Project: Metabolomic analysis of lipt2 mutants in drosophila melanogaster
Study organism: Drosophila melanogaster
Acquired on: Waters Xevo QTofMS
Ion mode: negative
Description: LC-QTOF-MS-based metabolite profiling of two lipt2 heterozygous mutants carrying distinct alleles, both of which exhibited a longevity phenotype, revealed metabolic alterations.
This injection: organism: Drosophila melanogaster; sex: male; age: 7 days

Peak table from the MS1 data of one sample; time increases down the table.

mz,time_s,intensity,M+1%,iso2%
128.956,6,6.1e0,-,-
244.963,7,6.4e0,-,-
91.003,9,3.0e0,-,-
242.969,12,1.5e1,-,-
188.977,13,1.1e1,-,-
60.020,17,6.1e0,-,-
144.977,21,1.1e1,-,-
413.103,22,6.1e0,-,-
60.017,24,5.1e0,-,-
269.107,25,1.2e1,-,-
300.131,26,1.0e1,-,-
379.090,27,1.6e1,-,-
266.089,27,1.0e1,-,-
102.025,28,4.1e0,-,-
117.027,29,3.0e0,-,-
570.194,30,1.5e1,-,-
243.084,30,1.4e1,-,-
177.037,30,1.3e1,-,-
356.068,30,9.1e0,-,-
725.245,31,7.1e0,-,-
165.046,31,3.0e0,-,-
229.064,33,6.1e0,-,-
222.017,34,1.2e1,-,-
242.961,34,8.1e0,-,-
128.962,38,8.1e0,-,-
328.110,38,4.1e0,-,-
61.017,40,3.0e0,-,-
154.999,40,2.0e0,-,-
341.107,41,4.1e0,-,-
402.136,42,3.0e0,-,-
196.062,42,4.1e0,-,-
359.121,43,1.5e1,-,-
179.056,44,1.4e1,-,-
142.977,44,1.2e1,-,-
218.010,46,1.1e1,-,-
131.092,47,1.2e1,-,-
60.016,48,7.1e0,-,-
351.042,48,6.1e0,-,-
378.084,48,2.0e0,-,-
105.016,49,3.0e0,-,-
120.038,51,3.0e0,-,-
98.026,52,8.1e0,-,-
387.099,52,3.0e0,-,-
275.126,54,1.0e1,-,-
147.151,54,5.7e0,-,-
132.334,54,3.0e0,-,-
105.016,54,2.0e0,-,-
60.017,55,6.6e0,-,-
134.869,55,2.0e0,-,-
124.006,58,8.1e0,-,-
117.021,58,4.1e0,-,-
142.976,60,1.3e1,-,-
118.917,60,1.3e1,-,-
101.025,61,1.3e1,-,-
87.010,61,6.1e0,-,-
277.047,61,1.4e1,-,-
75.010,61,1.3e1,-,-
71.016,61,1.2e1,-,-
113.027,63,1.0e1,-,-
363.076,64,1.5e1,-,-
351.048,64,1.3e1,-,-
330.984,64,7.1e0,-,-
96.019,64,7.1e0,-,-
178.974,65,1.2e1,-,-
294.158,65,1.2e1,-,-
89.024,66,1.6e1,-,-
74.941,66,1.2e1,-,-
116.973,66,6.1e0,-,-
94.927,66,4.1e0,-,-
114.057,66,4.1e0,-,-
413.099,67,7.1e0,-,-
192.020,68,6.5e0,-,-
164.957,68,3.0e0,-,-
85.032,70,1.2e1,-,-
89.028,70,1.1e1,-,-
113.988,70,4.1e0,-,-
73.031,71,5.1e0,-,-
118.970,71,4.1e0,-,-
146.049,72,1.2e1,-,-
92.929,73,7.1e0,-,-
57.038,73,4.0e0,-,-
100.011,73,8.1e0,-,-
71.014,73,7.9e0,-,-
116.970,73,6.1e0,-,-
60.016,73,4.1e0,-,-
157.997,73,2.0e0,-,-
194.952,74,5.1e0,-,-
195.964,74,2.0e0,-,-
240.970,75,1.4e1,-,-
162.847,77,1.5e1,-,-
268.980,77,9.1e0,-,-
431.032,77,1.5e1,-,-
157.997,77,2.0e0,-,-
291.004,78,1.5e1,-,-
91.005,78,3.0e0,-,-
275.039,79,1.6e1,-,-
60.019,79,6.1e0,-,-
328.991,79,4.1e0,-,-
114.058,80,2.0e0,-,-
147.029,81,5.1e0,-,-
105.022,81,3.0e0,-,-
319.049,82,9.1e0,-,-
120.045,82,2.0e0,-,-
142.977,83,1.3e1,-,-
102.954,84,4.1e0,-,-
203.998,84,2.9e0,-,-
223.026,86,5.1e0,-,-
289.037,87,1.0e1,-,-
113.990,87,2.0e0,-,-
201.019,88,9.1e0,-,-
253.073,88,8.7e0,-,-
142.975,89,1.4e1,-,-
142.022,89,9.1e0,-,-
128.000,89,3.0e0,-,-
128.958,92,8.1e0,-,-
242.966,93,8.1e0,-,-
206.987,94,2.0e0,-,-
226.986,95,7.1e0,-,-
182.961,96,7.1e0,-,-
318.076,96,2.0e0,-,-
60.016,97,8.1e0,-,-
201.032,97,4.1e0,-,-
218.005,98,9.1e0,-,-
195.052,99,6.1e0,-,-
61.018,100,4.1e0,-,-
128.962,101,8.9e0,-,-
337.079,102,8.1e0,-,-
124.008,103,3.0e0,-,-
142.019,105,9.1e0,-,-
201.019,105,4.1e0,-,-
188.974,106,1.2e1,-,-
158.987,107,6.1e0,-,-
60.018,108,7.1e0,-,-
259.019,109,3.0e0,-,-
170.830,110,3.0e0,-,-
114.055,110,5.1e0,-,-
103.040,111,1.0e1,-,-
87.011,112,3.0e0,-,-
219.005,112,3.0e0,-,-
174.111,113,5.1e0,-,-
240.971,114,1.2e1,-,-
142.019,114,8.1e0,-,-
60.022,115,7.1e0,-,-
143.020,115,4.2e0,-,-
157.996,116,4.1e0,-,-
102.957,116,3.4e0,-,-
299.006,118,5.1e0,-,-
240.972,120,1.5e1,-,-
195.050,120,2.0e0,-,-
60.016,125,7.1e0,-,-
128.957,125,6.1e0,-,-
230.947,129,3.0e0,-,-
142.017,129,9.1e0,-,-
244.960,130,7.1e0,-,-
142.023,131,1.0e1,-,-
421.072,132,5.8e0,-,-
144.975,133,3.0e0,-,-
244.972,134,7.1e0,-,-
78.959,134,3.0e0,-,-
203.996,136,2.0e0,-,-
142.974,136,1.5e1,-,-
218.996,136,4.1e0,-,-
60.021,137,6.1e0,-,-
218.005,138,6.7e0,-,-
188.974,138,8.8e0,-,-
158.993,140,1.0e1,-,-
61.017,140,2.0e0,-,-
155.000,143,6.1e0,-,-
157.996,143,4.1e0,-,-
346.038,145,4.1e0,-,-
60.016,145,3.0e0,-,-
89.024,147,6.1e0,-,-
308.084,150,1.0e1,-,-
129.020,150,4.1e0,-,-
105.021,151,5.1e0,-,-
142.972,152,1.3e1,-,-
96.966,152,1.1e1,-,-
114.051,153,5.1e0,-,-
244.966,156,7.1e0,-,-
142.019,157,9.1e0,-,-
128.962,158,1.0e1,-,-
284.973,158,3.0e0,-,-
116.973,159,4.1e0,-,-
78.961,160,6.1e0,-,-
270.979,160,2.0e0,-,-
118.916,161,1.3e1,-,-
302.063,163,4.1e0,-,-
267.100,164,2.0e0,-,-
168.847,166,4.1e0,-,-
229.073,166,1.1e1,-,-
118.923,166,9.1e0,-,-
128.958,168,6.1e0,-,-
142.024,169,9.1e0,-,-
60.018,171,8.1e0,-,-
130.053,172,3.0e0,-,-
116.973,173,3.0e0,-,-
194.952,173,2.0e0,-,-
142.018,173,8.1e0,-,-
219.083,173,7.1e0,-,-
128.964,174,6.1e0,-,-
